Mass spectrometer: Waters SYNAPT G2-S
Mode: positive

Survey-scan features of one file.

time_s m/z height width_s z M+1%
10 171.149 3.0e2 10 - -
10 192.939 2.4e2 8 - -
10 189.937 1.2e2 10 - -
10 270.886 1.2e2 11 - -
10 429.239 1.0e2 9 - -
11 309.938 1.7e2 10 - -
11 250.898 1.5e2 11 - -
13 172.977 2.4e2 11 - -
13 325.865 1.4e2 12 - -
16 102.954 1.6e2 21 - -
16 295.833 1.4e2 10 - -
16 235.869 1.3e2 12 - -
16 348.887 1.2e2 11 - -
17 175.918 2.3e2 5 - -
17 206.918 1.1e2 6 - -
17 118.085 9.7e1 22 - -
17 115.979 1.4e2 16 - -
17 155.972 1.2e2 23 - -
19 234.860 1.8e2 15 - -
19 181.984 1.2e2 6 - -
19 98.974 1.0e2 11 - -
19 228.890 8.0e1 12 - -
19 398.759 7.3e1 8 - -
20 208.943 1.9e2 5 - -
20 236.939 1.8e2 8 - -
20 273.888 1.5e2 12 - -
20 413.263 1.1e2 12 - -
21 114.964 3.0e2 5 - -
21 201.884 1.8e2 14 - -
22 218.866 3.3e2 6 - -
22 104.009 2.8e2 10 - -
22 194.118 2.0e2 17 - -
22 243.884 1.8e2 8 - -
22 172.861 1.5e2 24 - -
23 222.961 1.6e2 12 - -
23 101.964 1.4e2 10 - -
23 144.981 1.3e2 20 - -
23 270.885 1.2e2 11 - -
23 323.830 1.1e2 13 - -
23 214.890 7.5e1 11 - -
24 145.034 2.1e2 9 - -
24 222.958 1.8e2 19 - -
24 185.892 1.6e2 19 - -
24 161.095 1.5e2 12 - -
24 290.857 1.1e2 15 - -
25 142.965 4.7e2 20 - -
25 139.964 2.7e2 20 - -
25 219.897 1.7e2 10 - -
25 429.236 1.2e2 6 - -
28 236.937 2.7e2 11 - -
28 295.838 1.6e2 17 - -
28 249.886 1.4e2 12 - -
28 196.001 1.3e2 17 - -
28 189.938 1.2e2 8 - -
29 196.911 2.0e2 7 - -
29 202.893 1.7e2 14 - -
29 93.974 1.6e2 10 - -
29 154.978 1.1e2 10 - -
30 183.112 2.7e2 9 - -
30 130.008 1.7e2 13 - -
30 126.986 1.4e2 15 - -
30 327.860 1.2e2 9 - -
30 113.940 1.2e2 8 - -
30 131.973 1.1e2 11 - -
31 258.881 3.1e2 9 - -
31 307.857 2.4e2 29 - -
31 166.958 1.8e2 6 - -
31 187.127 1.0e2 11 - -
31 105.033 7.6e1 13 - -
31 256.890 1.6e2 7 - -
31 412.759 1.4e2 15 - -
31 301.075 1.3e2 18 - -
31 229.859 8.6e1 12 - -
32 167.917 2.7e2 4 - -
32 255.882 1.4e2 7 - -
32 98.983 9.3e1 7 - -
33 242.886 2.6e2 7 - -
33 140.966 1.8e2 14 - -
33 243.884 1.3e2 5 - -
33 154.982 1.2e2 14 - -
34 192.938 2.1e2 5 - -
34 208.941 1.8e2 14 - -
34 245.866 1.5e2 12 - -
34 303.879 1.5e2 10 - -
34 194.937 1.4e2 9 - -
34 152.057 1.2e2 17 - -
34 219.055 7.3e1 9 - -
35 244.867 1.7e2 14 - -
35 152.903 1.2e2 7 - -
36 143.960 1.8e2 7 - -
36 215.860 1.0e2 7 - -
37 201.864 3.4e2 13 - -
37 99.969 3.0e2 35 - -
37 114.963 2.2e2 7 - -
37 222.957 1.8e2 23 - -
37 134.942 1.7e2 16 - -
37 191.916 1.4e2 18 - -
38 190.934 4.6e2 14 - -
38 104.008 3.4e2 10 - -
38 141.935 1.7e2 17 - -
